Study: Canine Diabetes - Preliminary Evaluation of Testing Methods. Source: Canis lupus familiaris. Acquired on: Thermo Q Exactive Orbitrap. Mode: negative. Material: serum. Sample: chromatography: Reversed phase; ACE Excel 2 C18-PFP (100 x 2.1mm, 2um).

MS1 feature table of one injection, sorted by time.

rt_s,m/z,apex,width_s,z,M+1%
147,208.9847,3.4e4,3,-,-
147,280.9842,3.3e4,2,-,-
148,241.0215,3.4e5,5,1,8
148,166.9244,6.6e4,92,-,-
148,152.0231,6.1e4,4,-,-
148,150.0183,4.7e4,4,-,-
148,187.0028,4.4e4,3,-,-
148,265.0190,3.6e4,3,-,-
149,148.9546,2.3e5,10,-,-
149,276.0173,2.0e5,7,1,16
149,198.0747,1.1e5,7,-,-
149,183.0330,5.1e4,7,-,-
149,377.1511,4.1e4,5,-,-
149,136.9323,3.9e4,96,-,-
149,135.0300,3.3e4,7,-,-
149,249.0068,3.2e4,6,-,-
150,130.0873,3.3e5,7,1,7
150,144.0302,2.5e5,5,-,-
150,174.0771,2.3e5,6,1,9
150,260.0450,2.3e5,7,1,10
150,132.9950,1.9e5,6,-,-
150,210.9722,8.5e4,6,-,-
150,274.0018,6.4e4,7,-,-
150,284.0253,6.2e4,7,-,-
150,328.0327,5.8e4,6,-,-
150,164.9568,5.8e4,62,-,-
150,97.0039,5.7e4,9,-,-
150,266.9447,5.2e4,11,-,-
150,265.9887,4.8e4,7,-,-
150,131.9986,4.5e4,5,-,-
150,282.0096,4.2e4,7,-,-
150,462.2407,4.0e4,5,-,-
150,304.0351,3.9e4,5,-,-
150,286.9334,3.6e4,17,-,-
150,190.0721,3.6e4,4,-,-
150,266.0628,3.2e4,6,-,-
150,186.0770,3.2e4,3,-,-
150,279.0357,3.2e4,5,-,-
150,173.0202,1.2e5,4,-,-
150,129.0195,8.1e4,11,-,-
